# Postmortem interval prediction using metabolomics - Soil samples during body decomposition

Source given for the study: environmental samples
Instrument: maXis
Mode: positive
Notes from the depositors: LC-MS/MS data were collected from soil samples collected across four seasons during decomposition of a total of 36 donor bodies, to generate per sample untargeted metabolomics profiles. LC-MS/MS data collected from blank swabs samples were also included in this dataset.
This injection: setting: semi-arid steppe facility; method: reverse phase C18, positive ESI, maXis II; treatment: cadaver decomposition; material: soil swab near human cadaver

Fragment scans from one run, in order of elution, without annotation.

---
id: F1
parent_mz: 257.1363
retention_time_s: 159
mz: [83.080, 127.071, 163.079, 163.099, 181.069, 197.161, 221.126, 251.065, 251.089, 257.137]
i: [6, 8, 8, 8, 7, 6, 8, 6, 5, 100]

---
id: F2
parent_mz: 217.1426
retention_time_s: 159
mz: [105.034, 107.091, 152.081, 153.091, 160.984, 173.060, 197.014, 211.073, 215.019, 217.142]
i: [36, 16, 14, 14, 16, 14, 26, 17, 23, 100]

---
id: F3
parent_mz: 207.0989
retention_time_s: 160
mz: [145.080, 151.141, 161.995, 165.093, 196.998, 205.117, 207.100]
i: [6, 9, 6, 2, 11, 2, 100]

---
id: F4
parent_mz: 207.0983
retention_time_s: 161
mz: [98.978, 101.042, 135.121, 137.089, 158.112, 158.985, 162.061, 167.047, 167.099, 207.101]
i: [11, 12, 6, 7, 12, 8, 9, 7, 14, 100]

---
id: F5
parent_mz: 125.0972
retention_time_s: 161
mz: [97.095, 97.109, 125.098]
i: [16, 27, 100]

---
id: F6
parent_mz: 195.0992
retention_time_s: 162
mz: [133.066, 163.037, 163.067, 176.147]
i: [62, 72, 100, 46]

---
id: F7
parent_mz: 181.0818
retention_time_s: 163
mz: [84.963, 85.031, 91.056, 105.049, 107.070, 159.966, 163.083, 164.204, 176.948, 181.083]
i: [7, 8, 7, 8, 6, 6, 6, 9, 5, 100]

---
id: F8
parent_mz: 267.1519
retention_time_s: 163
mz: [149.099, 151.108, 175.111, 188.081, 191.148, 225.094, 249.065, 249.115, 249.146, 267.154]
i: [9, 11, 7, 10, 9, 9, 17, 59, 18, 100]

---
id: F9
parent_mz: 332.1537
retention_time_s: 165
mz: [109.102, 135.084, 149.059, 150.057, 151.080, 167.074, 181.049, 243.096, 278.092, 315.085]
i: [6, 7, 100, 11, 9, 7, 10, 5, 7, 8]

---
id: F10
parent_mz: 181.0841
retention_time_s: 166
mz: [81.072, 106.072, 136.060, 136.114, 159.974, 163.103, 177.977, 181.081]
i: [9, 8, 7, 6, 14, 8, 6, 100]

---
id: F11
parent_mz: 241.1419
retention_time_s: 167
mz: [99.045, 111.047, 181.120, 183.102, 183.160, 205.095, 207.108, 223.138, 225.140, 226.019]
i: [100, 71, 44, 56, 53, 53, 52, 87, 57, 54]

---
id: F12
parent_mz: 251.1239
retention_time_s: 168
mz: [105.032, 109.033, 109.057, 172.043, 173.091, 176.955, 189.016, 234.063, 249.112, 251.124]
i: [4, 3, 5, 6, 7, 7, 5, 8, 4, 100]

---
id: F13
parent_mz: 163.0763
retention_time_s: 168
mz: [105.020, 105.034, 123.038, 131.048, 138.997, 144.114, 145.090, 163.073]
i: [9, 13, 6, 11, 8, 5, 12, 100]

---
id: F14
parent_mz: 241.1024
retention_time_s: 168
mz: [111.046, 163.114, 172.168, 181.120, 183.098, 197.009, 203.081, 207.101, 207.126, 241.103]
i: [10, 10, 11, 8, 12, 9, 16, 16, 8, 100]

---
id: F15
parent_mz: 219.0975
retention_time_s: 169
mz: [99.086, 105.019, 105.035, 109.101, 114.952, 155.109, 173.089, 173.114, 183.109, 215.020]
i: [16, 20, 22, 15, 15, 20, 15, 100, 29, 21]

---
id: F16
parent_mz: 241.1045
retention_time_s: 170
mz: [96.066, 99.022, 115.074, 125.097, 143.087, 164.079, 180.172, 197.014, 206.127, 241.104]
i: [9, 10, 12, 10, 13, 12, 9, 12, 8, 100]

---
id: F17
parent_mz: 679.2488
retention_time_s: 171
mz: [181.044, 337.103, 338.107, 339.102, 363.114, 365.136, 365.197, 366.054, 366.142, 367.152]
i: [3, 60, 12, 3, 2, 100, 3, 2, 17, 5]

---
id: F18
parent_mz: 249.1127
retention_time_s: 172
mz: [95.047, 107.064, 160.986, 179.062, 187.066, 199.078, 205.083, 209.103, 233.090, 247.148]
i: [85, 83, 100, 84, 85, 80, 88, 96, 87, 99]

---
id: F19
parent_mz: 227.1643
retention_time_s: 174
mz: [105.032, 109.098, 127.071, 127.111, 151.064, 151.112, 167.141, 191.144, 209.156, 227.167]
i: [14, 24, 14, 40, 10, 28, 13, 10, 100, 71]

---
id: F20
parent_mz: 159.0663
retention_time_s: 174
mz: [99.028, 99.082, 117.043, 146.961, 159.068]
i: [15, 13, 13, 16, 100]

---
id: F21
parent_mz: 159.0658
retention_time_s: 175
mz: [116.975, 122.068, 141.782, 159.069]
i: [18, 12, 4, 100]

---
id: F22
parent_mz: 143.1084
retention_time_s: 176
mz: [84.966, 100.992, 101.097, 102.103, 105.036, 107.091, 116.004, 131.972, 143.112]
i: [11, 8, 24, 19, 16, 21, 17, 16, 100]

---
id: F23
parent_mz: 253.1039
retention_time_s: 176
mz: [122.994, 127.075, 129.087, 157.123, 179.110, 185.111, 236.995, 237.969, 243.049, 253.100]
i: [18, 16, 16, 15, 17, 23, 14, 14, 14, 100]

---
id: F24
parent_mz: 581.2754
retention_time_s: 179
mz: [261.034, 265.142, 267.158, 268.167, 317.074, 337.041, 337.105, 365.135, 578.229, 579.239]
i: [8, 14, 100, 9, 9, 6, 25, 10, 33, 10]

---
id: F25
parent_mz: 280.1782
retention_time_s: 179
mz: [83.090, 97.104, 125.101, 189.112, 193.051, 227.021, 227.109, 245.072, 245.140, 263.157]
i: [26, 36, 31, 42, 28, 31, 76, 38, 100, 30]

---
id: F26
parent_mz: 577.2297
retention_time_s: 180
mz: [167.038, 261.075, 261.106, 265.135, 267.151, 337.101, 338.112, 365.134, 366.142, 577.222]
i: [2, 2, 4, 4, 4, 19, 5, 9, 2, 100]

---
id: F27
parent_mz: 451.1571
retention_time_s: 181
mz: [185.085, 220.024, 249.114, 251.168, 267.133, 295.127, 349.057, 389.193, 449.249, 451.159]
i: [12, 6, 7, 7, 7, 8, 8, 8, 7, 100]

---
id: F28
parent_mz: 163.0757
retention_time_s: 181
mz: [83.075, 105.036, 107.076, 125.081, 131.945, 131.979, 141.991, 163.078]
i: [7, 20, 11, 3, 4, 6, 4, 100]

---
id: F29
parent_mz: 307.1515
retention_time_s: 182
mz: [175.113, 187.064, 194.077, 219.010, 239.086, 247.098, 255.739, 289.130, 289.149, 307.152]
i: [4, 3, 3, 3, 3, 3, 3, 3, 3, 100]

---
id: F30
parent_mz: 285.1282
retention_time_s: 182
mz: [99.046, 127.081, 143.141, 165.175, 205.107, 211.132, 223.176, 252.106, 265.254, 267.163]
i: [85, 65, 43, 60, 47, 43, 45, 67, 100, 51]

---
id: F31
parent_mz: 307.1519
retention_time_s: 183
mz: [105.028, 209.084, 245.043, 287.093, 287.161, 289.283, 290.196, 291.194, 305.125, 307.150]
i: [4, 5, 5, 4, 6, 5, 5, 6, 5, 100]

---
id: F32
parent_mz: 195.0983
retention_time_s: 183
mz: [109.107, 133.031, 149.059, 150.084, 150.122, 168.086, 177.026, 195.101]
i: [16, 13, 12, 11, 10, 14, 15, 100]

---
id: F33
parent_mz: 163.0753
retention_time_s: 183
mz: [83.083, 105.037, 106.038, 107.071, 147.074, 163.072]
i: [17, 31, 29, 23, 7, 100]

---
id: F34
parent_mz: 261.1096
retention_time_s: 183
mz: [105.038, 129.099, 168.969, 189.092, 207.130, 225.148, 227.144, 229.070, 243.157, 261.109]
i: [5, 6, 6, 6, 8, 21, 6, 5, 7, 100]

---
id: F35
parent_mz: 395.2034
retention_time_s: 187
mz: [125.063, 140.063, 189.018, 211.166, 234.069, 335.147, 337.082, 375.122, 393.183, 395.198]
i: [10, 9, 11, 9, 11, 10, 9, 11, 43, 100]

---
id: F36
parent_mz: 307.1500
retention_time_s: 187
mz: [129.063, 228.032, 248.130, 275.045, 289.144, 289.181, 305.102, 305.131, 305.232, 307.149]
i: [4, 4, 4, 4, 6, 4, 7, 7, 7, 100]

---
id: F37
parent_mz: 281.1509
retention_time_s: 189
mz: [107.051, 133.068, 147.066, 147.084, 161.097, 177.010, 187.111, 188.120, 207.036, 268.084]
i: [100, 42, 17, 19, 15, 15, 72, 17, 13, 22]

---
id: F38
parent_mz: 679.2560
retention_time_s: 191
mz: [315.180, 337.043, 337.105, 338.103, 339.101, 341.175, 364.185, 365.134, 366.138, 367.139]
i: [2, 5, 69, 13, 3, 2, 2, 100, 23, 6]

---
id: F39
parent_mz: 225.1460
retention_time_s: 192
mz: [105.034, 165.869, 184.921, 185.070, 189.096, 193.172, 207.138, 223.127, 225.143]
i: [10, 3, 7, 10, 10, 3, 14, 5, 100]

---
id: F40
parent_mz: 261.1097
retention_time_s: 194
mz: [127.113, 179.147, 202.080, 215.131, 225.079, 225.101, 225.144, 226.118, 233.072, 243.155]
i: [61, 61, 68, 70, 64, 74, 80, 77, 71, 100]

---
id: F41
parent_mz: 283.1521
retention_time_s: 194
mz: [93.063, 105.033, 149.066, 153.133, 161.007, 215.022, 239.128, 265.147, 265.251, 283.150]
i: [25, 30, 60, 22, 22, 35, 22, 31, 49, 100]

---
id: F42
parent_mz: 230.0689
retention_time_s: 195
mz: [105.035, 149.054, 150.068, 160.990, 179.000, 197.011, 212.092, 215.024, 225.065, 230.070]
i: [100, 10, 20, 23, 25, 50, 18, 42, 15, 99]

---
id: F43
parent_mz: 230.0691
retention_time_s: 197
mz: [100.991, 105.013, 105.036, 127.039, 163.070, 197.009, 199.002, 212.101, 215.015, 230.066]
i: [11, 14, 100, 11, 10, 21, 10, 15, 17, 49]

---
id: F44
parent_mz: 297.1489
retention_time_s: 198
mz: [99.085, 199.072, 210.053, 233.099, 237.093, 263.076, 279.108, 279.133, 279.226, 295.150]
i: [44, 24, 31, 29, 58, 24, 100, 66, 25, 26]

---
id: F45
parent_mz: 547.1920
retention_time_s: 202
mz: [145.075, 233.080, 234.086, 335.144, 337.102, 337.166, 338.046, 338.107, 339.116, 493.272]
i: [2, 22, 2, 5, 100, 3, 6, 18, 3, 2]

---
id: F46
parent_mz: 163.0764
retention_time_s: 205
mz: [105.036, 107.077, 121.028, 161.002, 163.078]
i: [15, 11, 9, 2, 100]

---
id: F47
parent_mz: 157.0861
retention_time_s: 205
mz: [93.067, 95.090, 97.029, 99.081, 110.104, 111.076, 117.094, 139.068, 139.113, 157.083]
i: [39, 30, 25, 45, 24, 50, 100, 23, 22, 82]

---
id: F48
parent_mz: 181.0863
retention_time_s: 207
mz: [105.035, 109.104, 121.100, 138.051, 139.072, 151.018, 154.977, 163.064, 163.125, 178.976]
i: [100, 51, 31, 34, 33, 33, 38, 30, 42, 46]

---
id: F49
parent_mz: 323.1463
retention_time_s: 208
mz: [99.082, 109.062, 141.081, 193.120, 239.131, 259.070, 313.094, 321.097, 321.169, 323.142]
i: [9, 8, 10, 7, 7, 7, 14, 19, 8, 100]

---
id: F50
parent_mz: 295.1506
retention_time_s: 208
mz: [83.074, 148.114, 149.064, 167.075, 213.173, 249.143, 278.140, 293.086, 293.159, 293.202]
i: [52, 57, 68, 64, 54, 52, 69, 67, 100, 58]

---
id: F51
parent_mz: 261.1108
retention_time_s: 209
mz: [181.088, 203.047, 203.071, 227.201, 241.077, 245.082, 259.170, 261.113]
i: [1, 6, 5, 4, 4, 7, 6, 100]

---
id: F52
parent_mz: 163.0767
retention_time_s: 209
mz: [105.035, 163.076]
i: [38, 100]

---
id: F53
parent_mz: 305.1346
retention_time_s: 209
mz: [109.103, 166.094, 177.093, 183.099, 229.114, 235.032, 244.903, 259.040, 267.159, 283.034]
i: [63, 89, 87, 67, 74, 67, 63, 74, 66, 100]

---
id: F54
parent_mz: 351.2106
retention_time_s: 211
mz: [113.092, 189.126, 195.019, 198.183, 227.114, 263.151, 293.109, 295.185, 349.166, 349.188]
i: [48, 32, 31, 29, 41, 42, 30, 31, 100, 71]

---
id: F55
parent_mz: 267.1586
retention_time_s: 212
mz: [95.084, 121.065, 141.094, 145.081, 153.056, 207.136, 232.099, 235.060, 249.117, 256.052]
i: [84, 67, 91, 100, 84, 81, 89, 74, 77, 77]

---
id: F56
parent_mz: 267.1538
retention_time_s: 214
mz: [105.022, 111.055, 183.044, 185.054, 192.102, 206.059, 223.184, 247.020, 249.155, 261.060]
i: [73, 55, 86, 100, 53, 57, 75, 75, 52, 51]

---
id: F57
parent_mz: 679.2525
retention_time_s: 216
mz: [337.102, 337.155, 338.100, 339.101, 365.133, 365.198, 366.139, 367.141, 367.209, 501.161]
i: [55, 3, 7, 5, 100, 4, 26, 6, 4, 4]

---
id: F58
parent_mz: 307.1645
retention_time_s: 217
mz: [153.040, 179.005, 201.126, 252.206, 271.150, 291.156, 305.100, 305.132, 305.206, 305.231]
i: [73, 71, 64, 73, 65, 69, 80, 79, 68, 100]

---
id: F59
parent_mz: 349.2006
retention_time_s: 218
mz: [171.104, 179.078, 181.117, 217.164, 252.137, 313.162, 314.210, 315.165, 333.213, 349.198]
i: [10, 8, 10, 9, 9, 9, 10, 9, 9, 100]

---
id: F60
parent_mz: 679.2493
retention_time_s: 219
mz: [336.185, 337.101, 338.104, 339.168, 363.174, 365.136, 365.190, 366.059, 366.141, 367.151]
i: [3, 55, 15, 2, 2, 100, 2, 2, 21, 2]

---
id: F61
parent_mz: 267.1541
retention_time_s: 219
mz: [231.146, 233.121, 233.155, 245.028, 245.076, 247.088, 250.141, 250.230, 265.128, 265.257]
i: [83, 99, 61, 50, 100, 77, 83, 59, 69, 83]

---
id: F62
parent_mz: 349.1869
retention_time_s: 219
mz: [99.045, 165.086, 198.119, 199.105, 207.058, 208.116, 213.090, 301.071, 303.075, 347.183]
i: [44, 47, 48, 52, 60, 54, 60, 60, 64, 100]

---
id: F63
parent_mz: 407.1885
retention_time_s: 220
mz: [249.088, 249.109, 251.131, 252.130, 290.147, 339.221, 357.220, 369.199, 405.184, 405.238]
i: [29, 51, 33, 21, 21, 48, 21, 29, 100, 32]

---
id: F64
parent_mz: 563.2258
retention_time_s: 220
mz: [208.055, 249.112, 250.113, 337.103, 338.105, 339.092, 365.117, 365.156, 439.128, 561.184]
i: [4, 19, 4, 100, 12, 4, 5, 4, 3, 3]

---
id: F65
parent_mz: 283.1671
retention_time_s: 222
mz: [107.029, 107.049, 111.095, 135.108, 163.144, 189.132, 215.028, 241.047, 267.151, 283.164]
i: [24, 100, 15, 15, 19, 21, 14, 13, 15, 76]

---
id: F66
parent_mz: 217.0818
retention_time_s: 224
mz: [95.086, 118.093, 173.060, 179.990, 181.123, 197.011, 201.083, 212.072, 215.026, 217.084]
i: [9, 14, 15, 8, 9, 12, 13, 10, 9, 100]

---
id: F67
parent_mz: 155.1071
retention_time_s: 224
mz: [85.022, 85.032, 95.088, 109.032, 109.074, 109.105, 119.087, 137.136, 138.100, 155.104]
i: [16, 16, 99, 18, 14, 26, 29, 13, 13, 100]

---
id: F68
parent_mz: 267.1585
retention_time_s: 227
mz: [106.020, 139.045, 173.119, 174.104, 191.054, 223.140, 247.097, 249.079, 249.146, 265.149]
i: [50, 47, 46, 55, 61, 60, 52, 56, 100, 44]

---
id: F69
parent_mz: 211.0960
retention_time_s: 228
mz: [105.034, 149.029, 149.056, 150.022, 150.054, 165.134, 175.100, 176.144, 194.101, 211.093]
i: [100, 10, 93, 12, 14, 22, 14, 11, 10, 59]

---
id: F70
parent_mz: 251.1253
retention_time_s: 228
mz: [190.082, 229.079, 232.127, 233.057, 235.162, 235.217, 251.122]
i: [18, 11, 11, 16, 20, 20, 100]

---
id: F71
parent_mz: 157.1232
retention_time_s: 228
mz: [109.106, 110.077, 117.070, 151.017]
i: [86, 97, 100, 55]

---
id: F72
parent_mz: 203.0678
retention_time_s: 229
mz: [122.113, 123.043, 143.110, 144.111, 159.052, 163.931, 187.139, 193.013, 197.014]
i: [70, 65, 34, 69, 83, 30, 100, 71, 66]

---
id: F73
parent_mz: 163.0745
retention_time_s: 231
mz: [105.035, 163.078]
i: [84, 100]

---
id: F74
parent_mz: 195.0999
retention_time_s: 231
mz: [101.041, 113.963, 121.097, 175.149, 178.981, 179.092, 195.096]
i: [20, 25, 11, 11, 17, 13, 100]

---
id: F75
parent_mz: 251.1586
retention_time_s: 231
mz: [169.081, 174.101, 182.977, 191.106, 225.065, 227.016, 233.190, 235.196, 249.147, 251.159]
i: [10, 11, 14, 8, 8, 10, 4, 7, 7, 100]

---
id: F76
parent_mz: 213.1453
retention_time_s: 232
mz: [102.047, 106.037, 150.062, 176.074, 194.157, 195.105, 208.064, 213.147]
i: [8, 8, 24, 14, 10, 11, 13, 100]

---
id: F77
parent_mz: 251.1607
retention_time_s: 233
mz: [93.041, 101.050, 105.035, 205.170, 212.073, 233.133, 247.092, 249.139, 251.160]
i: [10, 8, 7, 7, 7, 3, 8, 11, 100]

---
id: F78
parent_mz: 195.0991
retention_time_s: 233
mz: [107.077, 137.135, 176.153, 181.050, 195.096]
i: [18, 15, 14, 16, 100]

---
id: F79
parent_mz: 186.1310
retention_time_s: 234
mz: [112.109, 121.099, 123.120, 127.071, 130.091, 145.102, 163.116, 167.100, 181.110, 186.131]
i: [16, 15, 24, 26, 17, 18, 60, 21, 12, 100]

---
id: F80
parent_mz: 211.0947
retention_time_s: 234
mz: [99.040, 105.038, 125.098, 149.013, 149.061, 165.134, 175.118, 188.056, 193.107, 211.093]
i: [21, 16, 17, 22, 100, 19, 21, 17, 20, 62]

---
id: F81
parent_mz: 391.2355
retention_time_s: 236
mz: [175.092, 217.133, 227.128, 231.126, 246.144, 355.206, 373.215, 374.220, 389.132, 389.183]
i: [14, 12, 13, 29, 12, 17, 100, 24, 11, 16]

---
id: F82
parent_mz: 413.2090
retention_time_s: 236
mz: [161.101, 195.177, 211.094, 221.100, 349.170, 357.235, 395.208, 411.163, 411.211, 413.210]
i: [9, 8, 10, 12, 9, 9, 9, 12, 21, 100]

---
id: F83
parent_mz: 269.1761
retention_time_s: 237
mz: [107.083, 111.067, 121.098, 140.114, 159.078, 167.143, 177.135, 211.097, 245.066, 250.147]
i: [100, 39, 39, 43, 53, 68, 48, 45, 68, 48]

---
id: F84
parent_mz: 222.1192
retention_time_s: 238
mz: [101.088, 109.065, 181.047, 194.100, 195.068, 203.060, 205.198, 215.015]
i: [93, 77, 46, 98, 73, 59, 77, 100]

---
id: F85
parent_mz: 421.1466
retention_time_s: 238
mz: [164.074, 180.985, 229.140, 247.091, 261.101, 269.181, 347.188, 419.206, 419.249, 421.147]
i: [6, 6, 8, 7, 8, 15, 7, 18, 29, 100]

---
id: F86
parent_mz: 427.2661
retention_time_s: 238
mz: [91.054, 99.049, 155.043, 193.048, 211.133, 245.162, 261.086, 263.076, 425.217, 427.263]
i: [9, 12, 10, 13, 9, 11, 11, 10, 25, 100]

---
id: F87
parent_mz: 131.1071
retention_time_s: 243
mz: [89.043, 89.060, 103.077, 131.109]
i: [8, 13, 17, 100]

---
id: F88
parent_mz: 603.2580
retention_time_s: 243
mz: [261.068, 261.106, 262.103, 363.147, 364.990, 365.135, 365.190, 366.137, 367.133, 367.218]
i: [3, 19, 3, 2, 2, 100, 3, 22, 6, 2]

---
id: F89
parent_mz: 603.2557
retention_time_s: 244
mz: [243.103, 261.109, 262.113, 337.099, 365.044, 365.135, 366.089, 366.131, 367.146, 367.208]
i: [2, 24, 5, 2, 5, 100, 5, 18, 3, 2]

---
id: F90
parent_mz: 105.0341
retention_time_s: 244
mz: [104.068, 105.002, 105.035, 105.074]
i: [14, 13, 100, 29]

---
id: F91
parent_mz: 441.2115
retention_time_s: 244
mz: [147.115, 165.053, 209.114, 227.090, 261.111, 313.089, 323.291, 341.178, 438.252, 439.180]
i: [53, 51, 55, 62, 100, 47, 42, 45, 71, 87]

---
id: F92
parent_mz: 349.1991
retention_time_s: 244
mz: [101.064, 108.081, 151.090, 171.119, 183.099, 249.099, 312.242, 331.216, 347.175, 349.198]
i: [8, 11, 9, 9, 11, 10, 8, 11, 14, 100]

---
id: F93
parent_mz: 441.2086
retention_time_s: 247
mz: [99.085, 164.102, 213.117, 223.084, 261.113, 271.068, 271.097, 423.233, 426.231, 441.204]
i: [4, 4, 4, 5, 9, 5, 4, 7, 5, 100]

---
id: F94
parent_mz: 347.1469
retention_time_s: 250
mz: [161.130, 195.136, 199.064, 213.153, 233.076, 234.070, 235.056, 277.214, 329.230, 347.145]
i: [8, 9, 9, 11, 66, 11, 8, 17, 10, 100]

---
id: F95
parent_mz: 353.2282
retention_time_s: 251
mz: [167.051, 244.121, 295.158, 333.102, 335.214, 337.140, 351.128, 351.188, 351.212, 353.230]
i: [3, 3, 2, 3, 2, 2, 3, 9, 11, 100]

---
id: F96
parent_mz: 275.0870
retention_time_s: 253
mz: [141.100, 157.079, 174.143, 181.151, 219.063, 221.159, 255.179, 256.195, 273.146, 275.088]
i: [6, 15, 8, 14, 9, 7, 10, 8, 6, 100]

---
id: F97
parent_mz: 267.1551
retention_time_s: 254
mz: [113.098, 123.042, 161.056, 171.126, 177.166, 203.182, 206.201, 231.151, 249.146, 267.154]
i: [5, 5, 6, 5, 4, 5, 4, 10, 4, 100]

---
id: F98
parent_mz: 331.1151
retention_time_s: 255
mz: [121.094, 149.062, 175.064, 177.074, 215.018, 235.156, 277.215, 293.172, 295.217, 331.112]
i: [5, 100, 6, 10, 5, 5, 7, 6, 5, 61]

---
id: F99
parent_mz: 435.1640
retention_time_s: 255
mz: [125.094, 189.092, 189.114, 227.127, 245.138, 246.145, 397.223, 415.236, 416.231, 435.163]
i: [12, 9, 21, 66, 100, 17, 10, 42, 14, 28]

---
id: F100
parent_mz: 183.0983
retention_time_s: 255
mz: [95.046, 95.080, 97.962, 106.042, 156.827, 159.976, 183.101]
i: [7, 9, 14, 14, 4, 24, 100]
